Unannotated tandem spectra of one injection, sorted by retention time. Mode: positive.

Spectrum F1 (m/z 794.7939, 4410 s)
[297.3279,11];[311.3108,7];[325.2938,43];[339.3086,17];[353.3516,68]
[367.3668,13];[381.3987,39];[395.4043,12];[409.4381,27];[423.4686,31]
[437.4702,17];[451.4962,54];[465.5276,22];[479.5469,100];[493.5438,25]
[507.5642,69];[521.5939,17];[535.6044,23]

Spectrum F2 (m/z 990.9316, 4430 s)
[576.6664,6];[577.7103,10];[603.6310,17];[604.6342,51];[605.6208,49]
[606.5955,8];[607.6951,10];[688.7442,14];[689.7444,40];[690.7689,85]
[691.7512,100];[692.7253,12];[693.8214,14];[716.7776,8];[717.7855,13]
[718.7875,8];[719.8902,9];[974.0928,23]

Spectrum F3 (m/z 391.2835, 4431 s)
[113.0457,30];[148.9439,100];[167.0444,22];[261.0417,13];[279.1267,96]
[373.3625,9]

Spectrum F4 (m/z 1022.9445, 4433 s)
[611.6931,5];[639.6591,5];[675.7081,47];[676.7904,7];[677.7800,4]
[721.7627,6];[723.7433,6];[1005.0618,10];[1005.9914,100]

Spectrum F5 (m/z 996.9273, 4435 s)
[536.7940,4];[611.6547,7];[621.6710,6];[628.7763,5];[647.8300,12]
[649.8189,38];[650.8218,4];[651.7774,9];[655.7205,5];[675.9549,8]
[695.8278,9];[723.6260,6];[738.1343,6];[745.5805,6];[954.8605,4]
[979.1008,26];[979.9790,100]

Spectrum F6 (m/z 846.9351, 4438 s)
[184.0733,4];[296.3310,4];[352.3931,2];[534.5967,17];[538.5905,2]
[562.6281,2];[576.6438,2];[590.6592,31];[594.6541,3];[828.9255,17]
[846.9348,100]

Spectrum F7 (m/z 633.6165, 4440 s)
[155.1436,9];[163.1345,10];[239.3000,7];[265.2275,36];[266.2776,9]
[293.1917,25];[295.2585,8];[303.2793,9];[321.3858,49];[559.5723,23]
[573.6632,15];[575.5023,8];[577.5242,7];[587.6258,8];[598.5391,10]
[615.5961,100];[616.6364,26];[617.6895,11]

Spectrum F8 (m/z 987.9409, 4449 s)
[577.5882,19];[602.6330,16];[603.7589,38];[604.7168,85];[660.5674,46]
[686.7926,19];[687.7516,51];[688.8036,100];[707.8040,13];[714.6557,12]
[716.7416,23];[730.7905,13];[854.8853,22];[896.2397,21];[932.2919,12]
[952.2332,13];[970.0623,84];[971.0085,70]

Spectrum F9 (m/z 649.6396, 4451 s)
[141.1548,43];[155.1341,29];[169.1119,42];[183.2229,54];[197.2277,32]
[225.2033,49];[239.2136,48];[253.2871,39];[255.2361,24];[267.3214,23]
[281.3532,31];[323.2256,22];[348.4086,24];[365.3200,49];[374.4373,51]
[593.5577,55];[631.6658,100];[632.6800,45]

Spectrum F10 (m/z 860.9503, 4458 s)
[184.0732,100];[185.0768,18];[186.0775,5];[860.9518,17]

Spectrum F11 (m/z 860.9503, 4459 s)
[184.0252,5];[824.8273,4];[842.8049,34];[843.9437,100]

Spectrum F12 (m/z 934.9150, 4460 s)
[107.9726,27];[109.0207,29];[109.1004,33];[184.0737,100];[201.1294,56]
[210.8831,32];[233.0611,33];[235.8783,29];[237.1954,30];[390.9463,31]
[416.2181,34];[439.3801,28];[470.1735,35];[636.6044,65];[685.9447,34]

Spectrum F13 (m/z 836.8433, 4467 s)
[184.0172,18];[339.3489,29];[395.4699,33];[423.5101,20];[479.5850,32]
[493.6013,16];[507.5848,100];[521.6186,23];[535.7095,47];[537.7170,33]
[549.6995,19];[551.5524,19];[563.6705,50];[565.6052,34];[777.7073,33]
[778.8057,20];[818.9516,20];[819.9659,29]

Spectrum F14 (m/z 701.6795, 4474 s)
[163.2101,7];[165.1251,7];[177.0896,7];[179.1822,7];[219.2665,8]
[233.2483,6];[247.2454,15];[261.2881,11];[293.2691,5];[303.3714,5]
[307.2915,9];[317.3540,6];[349.4291,5];[373.4324,53];[391.4817,100]
[419.5038,90];[683.6544,23];[684.6661,8]

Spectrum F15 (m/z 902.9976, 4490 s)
[590.7944,18];[591.7515,5];[603.5846,31];[646.8145,8];[647.8339,4]
[843.7812,7];[884.4822,14];[885.2397,44];[886.0438,100]

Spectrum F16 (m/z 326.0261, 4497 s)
[95.1308,4];[109.0415,6];[125.0528,7];[174.9230,5];[183.1280,5]
[199.0867,5];[238.1897,6];[248.2346,4];[265.9960,100];[267.0562,36]
[268.2543,9];[276.2691,5];[280.2692,4];[297.1746,5];[308.2980,58]
[309.3356,17];[318.2885,6]

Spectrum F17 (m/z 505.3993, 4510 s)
[279.2385,6];[361.3214,4];[381.4116,5];[394.3684,7];[404.2997,7]
[417.4907,8];[419.2661,4];[437.3714,5];[444.4189,5];[447.4456,10]
[448.4932,5];[459.7895,4];[460.4729,5];[461.4907,5];[463.4139,9]
[487.4714,100];[488.4799,31];[496.8159,53]

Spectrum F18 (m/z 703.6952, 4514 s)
[184.0292,85];[307.3798,21];[335.4014,19];[339.3409,18];[340.3311,39]
[363.4084,19];[364.2560,73];[365.3384,85];[373.4143,20];[375.3962,13]
[391.3336,30];[392.3902,10];[393.4084,14];[419.4854,19];[643.7360,14]
[685.6313,100];[686.5956,23];[695.1346,12]

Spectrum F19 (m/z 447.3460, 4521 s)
[85.0657,22];[99.0746,18];[141.0565,84];[148.9753,8];[289.0965,100]
[307.2032,32]

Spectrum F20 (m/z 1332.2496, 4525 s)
[752.0707,13];[817.6555,17];[823.0597,12];[890.7580,12];[892.0967,11]
[954.1094,16];[1033.2092,14];[1097.2183,24];[1233.4230,31];[1271.4805,21]
[1273.6906,17];[1274.6315,20];[1286.4623,20];[1299.1377,18];[1310.8102,18]
[1313.5858,13];[1314.5198,26];[1315.4896,100]

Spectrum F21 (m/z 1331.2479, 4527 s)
[463.6549,21];[529.7787,22];[687.7907,20];[900.0388,21];[925.9495,16]
[929.7902,21];[954.1459,27];[1106.0687,17];[1134.9661,17];[1138.2115,16]
[1232.3098,13];[1244.2966,16];[1245.2893,14];[1273.1301,14];[1287.2305,20]
[1294.5135,17];[1312.6711,52];[1314.2787,100]

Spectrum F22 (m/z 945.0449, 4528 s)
[926.8245,33];[928.0880,100]

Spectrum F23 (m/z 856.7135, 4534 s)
[183.9997,100];[573.6313,5];[574.6503,7];[599.7438,12];[600.8165,8]
[745.0703,6];[796.7715,8];[797.8764,11];[798.8998,7];[838.2445,8]
[838.9789,17];[839.7657,4]

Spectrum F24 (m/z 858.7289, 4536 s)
[183.9910,100];[675.7929,5];[815.5544,4];[840.9643,9];[841.8488,5]

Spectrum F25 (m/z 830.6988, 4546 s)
[184.0027,100];[629.9514,4];[668.8872,5];[689.9251,13];[771.5566,5]
[812.7668,16]

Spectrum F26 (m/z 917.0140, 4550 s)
[309.3806,25];[537.6703,5];[589.6475,8];[617.5577,10];[632.1904,6]
[639.4789,13];[673.6970,6];[724.0088,7];[756.8629,6];[768.9465,7]
[784.6091,7];[804.9357,6];[832.6887,16];[857.5593,12];[871.0577,6]
[875.0079,16];[899.0714,50];[900.1544,100]

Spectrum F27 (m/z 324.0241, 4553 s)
[128.0877,9];[132.0023,4];[215.2089,4];[235.2448,6];[261.2163,4]
[264.1768,66];[265.1180,46];[266.1106,15];[280.2943,5];[282.2402,17]
[283.0412,5];[289.1225,22];[291.2988,5];[295.3524,4];[296.3116,8]
[305.3546,25];[306.3044,100];[307.1692,37]

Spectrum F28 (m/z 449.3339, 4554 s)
[86.1012,13];[99.1109,9];[141.0587,38];[142.1013,27];[143.1227,10]
[289.2069,13];[290.2643,40];[291.2189,47];[307.3260,7];[308.1968,16]
[309.3376,11];[377.3120,7];[389.2424,14];[391.3465,12];[413.3268,11]
[431.3810,100];[432.4104,22];[433.3334,8]

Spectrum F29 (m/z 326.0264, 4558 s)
[206.1411,4];[230.0087,5];[238.2992,5];[252.1939,5];[256.2406,4]
[266.0063,100];[267.1176,33];[267.9937,11];[268.9976,13];[284.1554,9]
[290.2102,14];[298.3453,5];[307.3027,17];[308.2561,93];[309.2298,32]

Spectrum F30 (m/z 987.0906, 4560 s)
[576.5935,9];[603.5085,39];[631.7546,9];[687.9283,47];[725.6027,15]
[748.7115,10];[791.6577,15];[802.0168,12];[824.1193,13];[864.0979,23]
[870.6636,18];[897.0175,9];[902.7592,10];[926.9064,19];[948.0279,10]
[951.1561,20];[969.0532,59];[970.0302,100]

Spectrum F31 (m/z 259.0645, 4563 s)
[109.0821,5];[123.1569,23];[126.9267,4];[135.1425,5];[153.1701,13]
[171.1928,6];[175.1712,27];[189.1907,12];[193.1850,10];[197.1102,8]
[199.1729,26];[211.1175,7];[214.1663,4];[215.1064,9];[217.1786,13]
[219.0089,10];[238.8592,14];[241.2274,100]

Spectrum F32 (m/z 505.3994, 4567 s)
[165.2062,5];[208.1765,5];[431.3738,4];[443.4122,7];[445.3518,11]
[447.3570,4];[453.9541,4];[459.5281,5];[469.5667,20];[483.9971,5]
[487.4701,100];[488.3400,18];[497.0644,26]

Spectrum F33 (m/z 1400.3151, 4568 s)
[489.4084,40];[546.6501,46];[851.6918,55];[866.2604,42];[893.0055,24]
[954.0325,36];[1043.4293,29];[1079.3059,27];[1149.4286,48];[1159.2531,28]
[1172.1720,37];[1227.4363,25];[1267.3204,24];[1286.7646,34];[1357.0116,51]
[1364.2014,30];[1382.6901,40];[1383.4158,100]

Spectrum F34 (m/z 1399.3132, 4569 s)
[395.4236,31];[487.4821,31];[529.6671,42];[775.3005,32];[836.9241,37]
[850.9254,40];[1029.9611,26];[1090.0619,39];[1125.9412,30];[1147.2853,32]
[1162.9965,43];[1268.2535,28];[1355.1943,36];[1363.6901,35];[1380.7078,68]
[1381.6506,74];[1382.5009,100];[1389.8451,58]

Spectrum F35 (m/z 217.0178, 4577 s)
[111.0630,12];[114.1139,8];[120.9548,8];[133.0648,12];[145.0247,4]
[155.0477,27];[157.1563,53];[157.9660,6];[161.0928,6];[173.1311,89]
[174.9847,21];[181.0659,6];[189.2078,23];[199.1617,100];[200.0899,13]

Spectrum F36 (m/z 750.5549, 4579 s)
[184.9680,4];[359.3488,5];[361.3331,13];[364.3778,100];[387.4326,48]
[390.2709,78];[392.4031,19];[510.3359,7];[577.8406,5];[609.6039,17]
[626.6508,5];[692.3331,6];[707.5374,25];[732.6301,50];[733.9124,11]

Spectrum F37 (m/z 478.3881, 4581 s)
[137.1160,9];[214.0941,9];[334.2272,7];[349.1325,10];[405.2995,10]
[406.3872,9];[415.3682,8];[418.2957,17];[419.2801,16];[420.3910,25]
[433.2117,8];[436.6756,7];[437.3671,8];[442.4319,9];[443.3363,39]
[459.2872,14];[460.4529,100];[461.4104,74]

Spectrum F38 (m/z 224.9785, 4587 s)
[109.1492,6];[123.0839,5];[137.1657,4];[141.1488,7];[151.0570,8]
[161.1209,4];[165.1182,13];[167.0814,6];[168.0378,4];[179.2070,27]
[183.1430,18];[189.2270,12];[207.1226,100];[208.1389,14];[210.1815,4]

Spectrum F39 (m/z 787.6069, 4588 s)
[183.9544,100];[603.5908,4];[647.6545,5];[770.7659,18];[771.6777,8]

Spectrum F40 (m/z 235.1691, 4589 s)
[121.0161,8];[149.1869,12];[157.1896,8];[173.9537,4];[175.0893,15]
[177.2000,7];[178.1638,6];[192.2181,4];[193.0428,100];[194.0605,11]
[217.2473,96]

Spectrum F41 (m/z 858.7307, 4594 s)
[183.9933,100];[799.8149,8];[800.7640,4];[840.3746,7];[841.0330,14]

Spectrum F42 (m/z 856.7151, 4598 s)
[183.9970,100];[599.5417,6];[673.6861,5];[796.8561,5];[797.7402,12]
[798.9018,5];[837.9916,4];[839.0172,8]

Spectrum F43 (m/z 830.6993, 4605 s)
[184.0311,100];[566.6304,4];[574.2929,5];[689.7270,11];[770.6991,9]
[771.6441,8];[772.7498,7];[812.7889,19];[820.1227,7]

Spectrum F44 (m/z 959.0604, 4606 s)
[576.5801,43];[642.6138,21];[659.7801,47];[677.6928,22];[687.7633,30]
[771.1877,25];[802.8282,19];[846.2020,23];[873.8827,53];[898.7899,35]
[899.9529,34];[922.9086,40];[924.0055,20];[927.9641,19];[940.3283,55]
[941.2712,100];[942.2286,100];[950.3237,21]

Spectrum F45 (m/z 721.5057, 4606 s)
[184.0731,100];[185.0773,7];[605.0116,4]

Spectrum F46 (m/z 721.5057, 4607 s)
[184.0468,64];[185.1548,13];[426.3588,18];[520.7751,28];[533.4691,17]
[538.5484,13];[597.6052,15];[644.7828,14];[658.8922,19];[661.5845,31]
[662.6698,16];[663.5059,26];[679.6072,16];[685.8204,30];[686.6616,13]
[702.9952,54];[703.7756,100];[704.6307,27]

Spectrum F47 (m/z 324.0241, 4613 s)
[137.0823,10];[150.0390,7];[153.1238,7];[208.1582,8];[212.0210,11]
[236.2769,10];[245.1759,9];[249.1151,8];[263.9642,93];[264.9982,45]
[266.1496,20];[281.7731,9];[288.2952,24];[289.3094,9];[295.1942,7]
[306.3148,100];[307.2766,32];[308.6865,7]

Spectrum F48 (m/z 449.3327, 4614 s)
[85.1037,37];[86.1140,21];[141.0978,87];[142.1558,85];[143.1475,14]
[290.2900,100];[291.2108,91];[295.1627,21];[307.2635,13];[308.3027,37]
[309.2456,28];[367.3652,14];[387.2622,13];[389.3884,49];[390.4205,19]
[391.3010,32];[432.4659,27];[433.2104,24]

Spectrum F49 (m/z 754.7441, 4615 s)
[294.3311,9];[363.3832,30];[365.3475,9];[389.4251,8];[392.2847,84]
[393.3605,32];[481.5415,8];[549.4724,10];[571.6445,16];[613.7408,65]
[695.5823,100];[696.5566,32];[697.3297,10];[711.7153,19];[712.6841,18]
[719.6796,17];[736.8983,48];[737.7639,26]

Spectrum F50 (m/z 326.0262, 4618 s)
[224.9788,34];[266.0052,43];[266.9893,100]

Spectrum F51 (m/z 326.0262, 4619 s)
[177.0757,8];[210.1850,7];[211.1881,7];[212.2186,4];[222.1749,4]
[261.2672,4];[266.0188,100];[266.9923,36];[270.2191,5];[273.2238,6]
[283.3343,6];[284.1464,12];[290.2883,14];[307.2768,12];[308.2404,50]
[309.2679,16]

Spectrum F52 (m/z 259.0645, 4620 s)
[72.0862,40];[92.1211,9];[111.1122,20];[136.9900,13];[139.9318,13]
[146.9780,37];[156.0170,16];[156.9546,25];[159.2015,16];[171.0935,18]
[183.0308,24];[185.1232,9];[201.9251,8];[209.1346,21];[215.2514,24]
[217.1985,55];[241.2180,100];[242.2060,10]

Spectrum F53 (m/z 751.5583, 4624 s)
[361.3195,31];[364.3220,14];[389.3926,13];[392.3376,100];[611.6335,17]
[692.6010,5];[709.0294,4];[709.7090,9];[734.5912,30];[735.5911,5]

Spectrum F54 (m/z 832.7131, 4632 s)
[184.0751,100];[185.0842,8];[355.1713,11];[356.1689,4];[561.7052,10]
[773.0067,9];[773.6832,12];[814.6872,17];[815.6132,8]

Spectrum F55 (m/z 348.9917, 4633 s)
[86.0943,8];[95.9742,7];[149.1113,9];[161.1499,7];[163.1223,7]
[233.1398,13];[251.1486,7];[275.0093,16];[285.3366,10];[289.2153,11]
[301.2186,7];[303.2610,10];[305.3102,27];[307.1971,9];[331.2734,100]
[332.2373,24];[339.3050,8];[340.3358,12]

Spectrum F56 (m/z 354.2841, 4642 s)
[102.9830,100];[175.0348,52];[294.2065,11];[336.2563,23];[337.2690,35]

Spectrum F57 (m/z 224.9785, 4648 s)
[95.0615,7];[123.1524,8];[135.1514,5];[151.1263,7];[164.9920,17]
[167.0527,12];[168.1362,8];[169.1104,7];[179.1394,25];[181.2223,9]
[183.1402,13];[183.8904,4];[197.1866,13];[206.1737,5];[207.1341,100]
[208.1994,13]

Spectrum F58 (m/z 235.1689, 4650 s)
[139.0672,4];[151.1986,8];[175.1353,14];[177.1713,7];[179.1147,16]
[193.0695,100];[194.0201,8];[207.1566,13];[217.2003,87]

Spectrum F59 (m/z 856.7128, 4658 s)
[183.9337,100];[572.8437,6];[599.6034,14];[600.5366,12];[771.7394,7]
[797.0427,11];[797.7784,19];[821.5180,7];[838.8965,7];[839.7083,5]

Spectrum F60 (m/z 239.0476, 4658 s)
[116.9679,62];[117.9713,21];[138.0004,98];[138.9845,8];[139.1119,4]
[156.0111,8];[162.0005,43];[164.1427,4];[179.0270,79];[180.0115,7]
[180.9951,51];[182.1539,31];[195.0362,9];[196.0395,49];[196.1694,8]
[197.0410,100];[221.2023,5];[222.1854,12]

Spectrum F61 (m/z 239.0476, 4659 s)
[115.0253,5];[124.1235,6];[133.0944,17];[151.1172,5];[152.9369,4]
[165.1997,6];[177.1531,4];[178.2308,8];[179.0980,100];[181.1025,12]
[182.2127,6];[193.1203,11];[195.1832,11];[196.0962,19];[197.0492,58]
[211.2165,4];[221.1948,80];[222.1247,8]

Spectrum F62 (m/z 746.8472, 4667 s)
[184.0732,98];[605.5508,5];[703.4659,4];[746.8460,100]

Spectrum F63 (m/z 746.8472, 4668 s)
[184.0242,100];[185.0526,5];[386.4456,6];[605.6263,89];[623.6487,5]
[684.5255,5];[686.5522,5];[703.5745,50];[704.6069,14];[728.9684,11]
[729.7354,14]

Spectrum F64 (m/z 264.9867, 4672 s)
[221.9927,7];[222.9769,100];[223.9781,79];[224.9788,25];[247.2422,9]
[264.9869,78]

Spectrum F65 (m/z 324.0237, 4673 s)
[222.9767,18];[264.0030,45];[264.9869,100];[265.9891,5]

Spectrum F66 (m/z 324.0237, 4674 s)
[109.0572,9];[180.0316,13];[191.1384,7];[196.1930,10];[209.1552,7]
[233.2693,10];[238.2696,14];[263.9319,100];[265.0706,71];[266.1269,29]
[267.0757,8];[278.1315,14];[282.0948,8];[283.0903,9];[288.2832,16]
[305.2585,47];[306.2728,63];[307.2266,74]

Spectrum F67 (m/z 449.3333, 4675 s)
[85.0653,16];[86.0385,12];[99.0831,11];[141.0242,40];[142.1425,45]
[143.1619,11];[289.2093,14];[290.1141,55];[291.1575,57];[307.2816,11]
[308.2979,10];[309.2844,18];[389.1866,30];[391.3498,32];[393.1673,8]
[431.4722,100];[432.4608,16];[433.3206,11]

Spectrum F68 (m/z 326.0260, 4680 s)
[139.0970,9];[167.1917,5];[179.1629,4];[183.1198,8];[224.1316,5]
[247.2647,4];[251.0462,16];[254.1107,5];[264.1391,5];[265.0286,5]
[266.0335,100];[267.0414,48];[268.1734,12];[284.1468,14];[291.2751,6]
[293.1989,9];[308.2775,67];[309.3211,21]

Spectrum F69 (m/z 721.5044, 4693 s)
[184.0473,76];[185.0625,28];[386.3406,22];[580.4877,64];[598.4519,26]
[643.5798,32];[658.3218,26];[660.5822,35];[661.5551,100];[662.9306,26]
[663.8640,27];[678.9991,29];[685.8708,29];[693.5342,48];[700.9409,41]
[703.5247,91];[704.6311,39];[705.3822,26]

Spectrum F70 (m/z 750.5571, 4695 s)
[359.2658,5];[361.3502,17];[364.3508,100];[365.3126,6];[387.3468,36]
[390.4421,78];[391.7764,7];[392.4228,17];[579.7715,4];[609.7547,19]
[655.7814,7];[665.4949,9];[691.9495,6];[692.7250,6];[707.7601,14]
[732.7681,36];[733.7966,8];[742.2053,5]

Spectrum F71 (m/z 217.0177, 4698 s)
[110.9765,11];[115.1049,30];[124.9948,5];[129.0149,11];[146.9657,6]
[149.0044,6];[155.0434,85];[157.0094,100];[157.9211,20];[161.1334,16]
[173.0935,51];[173.7850,6];[175.0966,17];[176.0116,11];[180.9833,19]
[189.1200,12];[199.2161,84];[200.0154,8]

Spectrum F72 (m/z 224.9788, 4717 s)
[109.0873,6];[124.0941,5];[125.0137,4];[127.0299,7];[139.1243,5]
[141.1248,7];[147.1919,5];[151.1788,7];[165.0320,10];[167.1386,13]
[168.1910,6];[179.1003,21];[182.1968,9];[183.1493,13];[189.1948,7]
[197.0700,16];[207.1443,100];[208.2186,9]

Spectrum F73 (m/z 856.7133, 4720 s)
[183.9722,100];[573.5007,9];[592.6152,4];[599.5519,4];[600.5762,8]
[771.4870,6];[796.7225,9];[797.6575,36];[798.8267,7];[821.7327,6]
[838.0049,5];[838.9398,10];[839.8083,7]

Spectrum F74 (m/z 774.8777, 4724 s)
[184.0733,11];[731.5019,1];[774.8778,100]

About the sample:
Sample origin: Homo sapiens
Acquired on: LTQ Orbitrap Velos
Material: Calu-3 2B4 cells
Method: lipidomics, positive mode
Treatment: icMERS-CoV infection
Time: 3 hours
Study: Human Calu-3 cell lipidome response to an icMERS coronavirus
